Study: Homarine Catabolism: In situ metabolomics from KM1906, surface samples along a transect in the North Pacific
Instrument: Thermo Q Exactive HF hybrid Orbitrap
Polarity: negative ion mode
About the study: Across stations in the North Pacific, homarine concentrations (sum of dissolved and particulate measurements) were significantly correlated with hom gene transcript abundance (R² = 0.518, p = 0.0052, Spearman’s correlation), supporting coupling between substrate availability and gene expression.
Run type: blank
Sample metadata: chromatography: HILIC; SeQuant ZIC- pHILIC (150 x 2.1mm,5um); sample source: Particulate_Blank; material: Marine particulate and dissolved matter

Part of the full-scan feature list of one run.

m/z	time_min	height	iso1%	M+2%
61.987	0.08	3.6e7	-	-
96.959	0.08	1.0e7	-	-
85.998	0.08	7.9e6	-	-
116.927	0.08	1.2e6	-	-
107.035	0.10	1.0e6	-	-
85.028	0.10	7.2e5	-	-
132.056	0.10	6.0e5	-	-
106.040	0.19	1.3e6	-	-
135.944	0.23	1.8e6	-	-
194.905	0.34	6.0e5	-	-
214.081	0.35	6.0e5	-	-
137.940	0.40	7.4e5	-	-
106.040	0.41	1.5e6	-	-
96.976	0.56	5.8e5	-	-
137.940	0.57	7.7e5	-	-
61.987	0.62	3.4e6	-	-
96.976	0.71	6.6e5	-	-
106.040	0.76	1.8e6	-	-
107.035	0.76	4.8e5	-	-
96.976	0.79	5.2e5	-	-
61.987	0.84	3.3e6	-	-
96.976	0.85	5.9e5	-	-
61.987	0.99	3.2e6	-	-
80.964	1.05	7.2e5	-	-
96.976	1.12	6.1e5	-	-
61.987	1.15	3.3e6	-	-
106.040	1.21	1.3e6	-	-
106.040	1.26	1.3e6	-	-
83.024	1.26	6.1e5	-	-
298.943	1.41	1.7e6	5	5
61.987	1.43	3.4e6	-	-
96.976	1.43	7.1e5	-	-
96.976	1.51	6.8e5	-	-
293.176	1.52	5.7e5	19	-
199.170	1.52	4.6e5	15	-
209.094	1.60	2.9e6	8	-
171.138	1.60	1.2e6	12	-
249.032	1.60	5.9e5	-	-
96.976	1.62	5.7e5	-	-
214.081	1.62	5.2e5	-	-
157.122	1.63	4.1e6	9	-
143.107	1.71	2.9e6	10	-
106.040	1.71	2.2e6	-	-
83.024	1.71	1.1e6	-	-
109.040	1.71	4.8e5	-	-
165.040	1.73	4.7e5	-	-
180.840	1.81	5.4e5	-	-
158.911	1.82	2.1e6	-	-
176.843	1.82	8.9e5	-	-
160.911	1.84	2.2e6	-	-
242.176	1.84	1.4e6	16	-
129.091	1.84	1.1e6	7	-
96.976	1.84	6.3e5	-	-
178.842	1.84	5.8e5	-	-
185.027	1.85	2.0e6	8	6
207.012	1.87	5.9e6	9	5
171.102	1.87	7.5e5	12	-
213.963	1.88	1.9e6	7	11
135.944	1.88	1.9e6	-	-
61.987	1.99	3.3e6	-	-
199.007	1.99	1.5e6	7	-
180.033	2.04	9.1e5	-	-
115.075	2.05	3.9e6	7	-
171.011	2.07	1.9e6	8	-
96.976	2.08	6.5e5	-	-
106.040	2.10	2.5e6	-	-
95.979	2.10	1.0e6	-	-
134.006	2.10	4.6e5	-	-
131.070	2.15	7.3e5	-	-
139.006	2.18	2.4e6	3	-
61.987	2.22	3.2e6	-	-
96.976	2.24	6.9e5	-	-
169.008	2.24	5.4e5	-	-
91.021	2.27	6.7e7	2	3
74.990	2.27	7.9e6	1	3
92.020	2.27	3.3e6	9	-
93.000	2.27	2.0e6	-	-
237.124	2.29	8.7e5	13	-
261.134	2.29	7.9e5	-	-
225.161	2.29	6.0e5	17	-
101.060	2.30	3.4e6	-	-
309.101	2.30	1.6e6	-	-
209.045	2.32	2.6e6	-	-
121.028	2.32	1.5e6	-	-
159.102	2.32	5.1e5	-	-
357.062	2.33	1.5e6	17	-
178.026	2.33	9.6e5	23	-
74.993	2.36	6.0e5	-	-
186.113	2.38	8.1e5	-	-
154.946	2.38	7.9e5	-	-
61.987	2.39	3.5e6	-	-
214.080	2.39	5.0e5	11	-
172.957	2.41	2.0e6	-	-
106.040	2.42	2.1e6	-	-
107.035	2.42	5.8e5	-	-
124.990	2.44	8.3e5	-	-
96.959	2.52	1.1e6	-	-
96.959	2.56	1.2e6	-	-
124.990	2.58	1.8e6	-	-
61.987	2.61	3.4e6	-	-
